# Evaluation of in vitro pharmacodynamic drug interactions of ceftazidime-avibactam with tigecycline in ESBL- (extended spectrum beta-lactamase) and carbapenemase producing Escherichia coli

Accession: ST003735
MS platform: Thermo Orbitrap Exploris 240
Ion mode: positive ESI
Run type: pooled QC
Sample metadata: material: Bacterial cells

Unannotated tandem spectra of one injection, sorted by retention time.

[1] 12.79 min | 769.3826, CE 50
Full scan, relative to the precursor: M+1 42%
84.081:65 95.033:30 127.086:100 129.102:35 155.081:48 212.043:32 271.820:31 301.187:72 434.481:30 469.279:64 526.299:44 597.345:62 769.387:92

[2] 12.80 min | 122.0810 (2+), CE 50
56.049:86 57.033:43 69.033:5 70.065:10 74.060:5 84.081:9 87.044:4 104.070:91 122.081:100 130.086:3 228.406:6 228.436:4

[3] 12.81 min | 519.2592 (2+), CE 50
127.086:25 228.423:100 406.800:19 422.030:20 736.459:20

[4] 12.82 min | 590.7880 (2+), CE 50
144.944:11 228.404:100 228.436:57

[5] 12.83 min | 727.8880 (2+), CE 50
176.705:18 214.175:22 228.417:100 692.362:17 727.891:63 1165.206:20

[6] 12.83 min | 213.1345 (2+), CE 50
58.065:8 60.056:7 70.065:25 72.081:6 83.060:22 86.096:29 93.045:17 110.071:100 116.071:6 156.113:5 158.093:4 175.119:20 228.402:7 288.203:13

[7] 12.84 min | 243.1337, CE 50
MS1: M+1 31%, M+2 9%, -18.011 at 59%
70.065:100 84.044:8 84.081:41 86.096:10 98.060:14 98.096:33 126.055:3 128.099:3 129.103:4 130.087:8 147.113:5 197.128:3 226.160:3

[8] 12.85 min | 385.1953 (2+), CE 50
86.096:41 90.019:35 127.087:44 131.193:43 146.134:34 168.581:33 173.056:38 206.378:34 228.427:100 266.408:39

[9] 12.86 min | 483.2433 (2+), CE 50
126.668:6 127.086:19 209.957:7 228.424:100 250.072:8

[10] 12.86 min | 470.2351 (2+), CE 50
104.779:19 162.904:18 202.172:17 228.417:100 228.483:20 234.054:19 486.267:19 609.910:19

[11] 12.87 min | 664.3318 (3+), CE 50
228.417:100 397.002:15 461.234:15 649.671:30 650.008:38 650.335:18 1430.687:15

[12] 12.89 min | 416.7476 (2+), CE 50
112.087:25 129.102:23 134.941:16 149.377:20 173.128:95 227.944:17 228.401:100 228.433:92 486.266:39

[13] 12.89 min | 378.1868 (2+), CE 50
84.081:22 116.072:14 217.118:100 228.362:17 228.416:65 446.947:15 633.610:15 640.609:16 664.122:17

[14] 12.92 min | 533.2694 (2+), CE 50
120.786:16 158.701:15 228.423:100 693.462:16

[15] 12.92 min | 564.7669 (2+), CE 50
127.087:8 133.187:5 171.076:5 182.839:6 187.108:12 217.477:6 228.418:100 263.533:6 405.887:5 449.950:5 754.404:7

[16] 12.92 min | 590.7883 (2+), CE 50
129.103:40 131.539:31 135.212:36 139.363:33 228.408:100 232.824:29 239.949:36 251.043:31 257.194:39 290.670:31 393.292:29 468.403:37 711.217:36 1081.201:43

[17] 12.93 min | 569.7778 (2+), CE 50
127.086:14 131.224:7 155.082:10 200.724:7 228.417:100 466.250:8 607.889:9 913.435:10

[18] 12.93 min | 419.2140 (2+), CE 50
102.661:26 127.087:57 163.319:24 228.409:100 228.461:44 308.577:29 395.878:24 532.786:28 570.293:41 683.346:71

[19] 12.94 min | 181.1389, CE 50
61.059:32 70.065:3 74.078:100 75.062:2 76.094:4 117.103:3 121.087:17 135.114:8 164.112:3 181.139:9

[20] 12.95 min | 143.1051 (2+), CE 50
55.054:22 65.060:29 70.065:56 78.566:35 92.563:51 98.097:14 112.087:29 134.592:24 154.993:11 228.422:100

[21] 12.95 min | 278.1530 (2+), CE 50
84.081:100 129.103:6 130.086:3 136.425:2 228.417:14 244.053:2 261.126:2 278.155:4 405.574:2

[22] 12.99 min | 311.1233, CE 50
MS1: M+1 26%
84.081:100 110.071:10 130.086:16 151.194:7

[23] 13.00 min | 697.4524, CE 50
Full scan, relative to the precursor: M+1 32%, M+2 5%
76.896:7 116.071:17 175.119:100 206.949:7

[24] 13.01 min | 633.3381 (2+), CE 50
162.160:16 165.441:16 228.425:100 406.172:18 633.335:21 650.822:18

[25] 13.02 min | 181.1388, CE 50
61.059:32 74.078:100 76.094:4 117.103:3 121.087:18 135.114:9 164.112:5 181.139:13

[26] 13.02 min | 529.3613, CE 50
70.065:100 123.162:78 139.150:70 177.037:81

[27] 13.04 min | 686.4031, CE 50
92.032:56 338.186:100 460.832:61 541.302:58

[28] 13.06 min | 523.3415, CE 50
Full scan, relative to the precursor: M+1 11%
60.055:22 70.065:46 147.883:15 175.119:100 225.844:15 274.825:14 293.965:16 474.721:18

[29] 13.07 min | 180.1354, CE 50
61.059:39 73.075:100 74.078:65 120.084:19 121.087:8 180.136:13

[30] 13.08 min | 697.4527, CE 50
81.730:18 86.060:26 228.401:82 228.433:100 257.993:17 267.757:18 354.502:18

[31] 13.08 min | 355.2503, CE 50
51.014:86 65.923:82 70.065:100 80.052:85

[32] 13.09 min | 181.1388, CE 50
61.059:31 74.078:100 76.094:4 121.087:17 135.114:9 164.112:4 181.139:10

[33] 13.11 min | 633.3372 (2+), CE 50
143.118:8 228.418:100 284.618:8 312.134:9 405.225:28 522.014:8 633.336:12 1181.028:9

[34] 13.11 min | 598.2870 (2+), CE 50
143.081:14 171.076:8 196.951:8 228.392:7 228.417:100 428.199:13 428.703:8 500.218:8

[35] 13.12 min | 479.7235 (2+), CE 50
127.086:31 228.385:100 228.401:67 228.437:57 237.135:33 392.207:35 562.569:34

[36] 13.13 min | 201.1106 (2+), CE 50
55.062:4 64.531:4 70.065:100 75.637:4 84.044:12 160.408:5 175.119:10 181.191:4 228.417:21 267.611:4 304.161:9 345.073:4 349.344:4

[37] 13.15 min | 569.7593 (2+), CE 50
126.416:11 127.087:18 171.077:19 228.423:100 372.226:21 568.244:14 628.264:14 696.113:15 955.605:15 999.727:14

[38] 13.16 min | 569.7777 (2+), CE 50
135.660:39 143.082:51 159.079:39 171.077:55 203.504:39 228.401:72 228.429:100 265.054:41 372.225:58 440.981:39 458.195:40 505.743:55 628.277:50 913.434:88

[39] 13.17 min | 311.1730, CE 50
56.049:4 84.081:100 85.084:45 129.102:5 130.106:3 147.112:2 294.153:2

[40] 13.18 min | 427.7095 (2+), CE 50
102.055:47 162.649:47 228.411:100 288.049:44

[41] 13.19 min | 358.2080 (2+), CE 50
84.081:100 127.086:30 129.103:58 130.086:30 147.112:31 155.082:17 226.156:29 228.424:64 244.166:55 301.187:29 358.209:81 379.870:12 539.882:12 576.352:15

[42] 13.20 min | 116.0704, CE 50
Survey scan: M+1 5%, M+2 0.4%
70.065:100 116.070:21

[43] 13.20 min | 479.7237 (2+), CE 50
106.050:20 108.604:13 140.069:16 228.417:100 274.654:20

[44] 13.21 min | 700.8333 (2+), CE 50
146.583:15 202.533:18 217.633:18 228.407:100 252.555:18 426.305:16 485.019:18 599.796:18 752.547:20

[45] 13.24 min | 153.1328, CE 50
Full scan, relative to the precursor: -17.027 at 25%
59.059:3 72.071:2 89.097:100 136.106:13

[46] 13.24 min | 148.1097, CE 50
84.081:31 85.084:100 131.090:20

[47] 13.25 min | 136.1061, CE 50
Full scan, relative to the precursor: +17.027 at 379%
59.059:2 89.097:100 91.054:2 136.106:21

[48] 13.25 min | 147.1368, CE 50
56.049:2 84.081:100 130.086:19

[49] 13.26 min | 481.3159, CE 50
61.975:77 110.890:76 124.832:100 378.932:87 402.444:80

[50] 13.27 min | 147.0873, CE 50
56.049:2 84.081:100 130.086:18

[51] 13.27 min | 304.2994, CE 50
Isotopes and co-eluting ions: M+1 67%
58.065:35 70.065:6 91.054:100 116.072:4 212.238:21 304.300:35

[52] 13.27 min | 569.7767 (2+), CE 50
228.417:100

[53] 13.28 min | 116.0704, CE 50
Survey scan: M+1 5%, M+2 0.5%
70.065:100 116.070:20

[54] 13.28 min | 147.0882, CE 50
56.049:2 84.081:100 130.086:20

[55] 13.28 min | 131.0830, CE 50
84.081:24 85.084:100

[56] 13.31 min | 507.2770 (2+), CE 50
112.087:14 115.086:11 143.118:37 228.411:100 228.443:17 229.056:9 284.176:9 413.709:11 422.224:12 507.282:26 713.378:10 826.415:15

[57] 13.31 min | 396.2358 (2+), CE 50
84.081:100 88.826:10 110.072:9 120.081:16 121.459:8 126.817:9 130.088:10 178.404:9 228.401:30 228.434:30 290.963:8 410.692:10 495.176:9

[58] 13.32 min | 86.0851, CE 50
41.038:26 69.070:100

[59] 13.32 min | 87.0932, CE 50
41.038:15 42.042:19 70.073:100

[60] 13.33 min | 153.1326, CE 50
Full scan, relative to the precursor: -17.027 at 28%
59.059:3 89.097:100 136.106:14

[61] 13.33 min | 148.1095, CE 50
56.049:2 84.081:29 85.084:100 131.090:21

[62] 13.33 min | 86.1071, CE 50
41.038:27 44.049:13 69.070:100

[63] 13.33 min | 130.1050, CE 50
84.081:100

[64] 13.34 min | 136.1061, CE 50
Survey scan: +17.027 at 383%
59.059:2 89.097:100 91.054:3 136.106:21

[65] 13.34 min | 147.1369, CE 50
56.049:3 84.081:100 130.086:17

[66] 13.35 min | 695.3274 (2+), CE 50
171.076:40 228.411:98 276.600:31 460.525:32 582.802:34 695.332:100 950.488:48 1154.756:42 1179.534:40

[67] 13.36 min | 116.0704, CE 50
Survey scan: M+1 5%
70.065:100 116.071:20

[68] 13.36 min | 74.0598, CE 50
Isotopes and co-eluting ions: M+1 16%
41.091:3 56.049:88 57.033:39 74.060:100

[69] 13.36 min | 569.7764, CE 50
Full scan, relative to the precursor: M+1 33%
70.065:100 86.060:11 171.077:8 500.956:9

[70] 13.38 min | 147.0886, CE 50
56.049:3 84.081:100 130.086:17

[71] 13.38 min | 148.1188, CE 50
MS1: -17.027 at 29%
56.049:2 84.081:30 85.084:100 131.090:21

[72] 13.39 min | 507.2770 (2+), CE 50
112.087:15 115.087:29 143.082:29 143.118:100 171.076:17 228.428:23 413.713:49 414.208:20 422.225:38 507.276:74 672.908:14 675.289:15 713.366:30 826.411:46

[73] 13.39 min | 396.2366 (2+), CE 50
84.044:11 84.081:100 101.327:9 120.080:10 129.102:15 130.086:12 221.362:9 228.398:21 228.429:46 294.480:9 406.820:9 548.308:13

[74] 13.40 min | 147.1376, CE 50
84.081:100 130.086:20

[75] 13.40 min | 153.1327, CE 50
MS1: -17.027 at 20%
59.060:3 89.097:100 136.106:13

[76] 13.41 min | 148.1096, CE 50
56.049:2 68.057:2 84.081:30 85.084:100 131.090:21

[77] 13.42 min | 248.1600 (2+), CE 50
56.050:10 70.065:90 74.060:30 84.081:100 100.187:8 110.071:23 116.341:9 122.280:8 126.934:10 129.102:29 130.086:28 147.113:18 228.417:67 380.907:8

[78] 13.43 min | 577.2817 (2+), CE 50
129.102:49 130.086:49 147.113:35 173.129:75 185.388:23 197.828:23 228.405:100 228.450:43 228.455:52 262.138:32 272.902:25 377.167:36 577.286:22 1086.217:32

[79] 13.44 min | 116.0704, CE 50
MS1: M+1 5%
70.065:100 116.070:21

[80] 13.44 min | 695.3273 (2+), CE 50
171.076:26 228.426:26 336.378:13 582.298:29 582.796:17 683.353:14 695.332:100 877.393:20 950.463:23 1302.953:15

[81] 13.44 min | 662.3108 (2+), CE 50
143.081:7 187.108:10 228.417:100 228.443:15 269.883:6 400.178:6 590.791:7 797.387:7 824.690:8 1066.517:10

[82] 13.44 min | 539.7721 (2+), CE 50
114.416:8 119.271:10 187.108:21 228.406:100 228.438:34 300.756:9 370.077:11 531.074:10 539.774:30 705.345:13 769.092:12 783.837:11 790.237:10

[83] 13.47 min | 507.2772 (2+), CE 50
112.087:15 115.087:21 143.082:32 143.117:79 171.077:28 228.404:20 228.429:23 413.713:41 414.212:24 507.277:100 713.374:19 826.420:56 827.425:15 861.752:15

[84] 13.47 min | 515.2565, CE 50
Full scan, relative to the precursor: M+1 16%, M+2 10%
70.065:100 127.087:10 141.320:7 142.433:9 146.344:8 228.404:23 228.434:16

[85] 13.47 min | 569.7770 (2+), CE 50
228.365:22 228.418:100 244.120:17 345.477:17

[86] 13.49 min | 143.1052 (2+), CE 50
55.054:30 65.060:36 70.065:90 78.566:45 84.081:23 86.097:15 92.563:72 98.060:21 106.561:43 112.087:40 134.592:46 155.082:21 167.081:14 228.409:100

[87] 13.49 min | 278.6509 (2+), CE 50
70.065:100 86.096:24 115.087:17 116.070:26 120.081:18 125.071:26 153.066:67 158.092:17 175.121:24 195.076:42 228.417:63 278.654:18 303.180:18 468.587:17

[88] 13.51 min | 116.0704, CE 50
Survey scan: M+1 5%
70.065:100 116.071:22

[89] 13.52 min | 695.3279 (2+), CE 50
200.081:13 228.407:100 228.439:34 311.133:15 343.568:16 565.441:17 582.295:27 695.333:65 950.475:19

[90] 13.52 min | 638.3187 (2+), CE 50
143.081:11 173.777:8 182.892:9 228.396:27 228.428:100 1090.503:18

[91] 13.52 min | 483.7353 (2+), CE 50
112.087:6 129.502:5 129.968:6 131.423:6 228.395:27 228.428:100 461.751:6
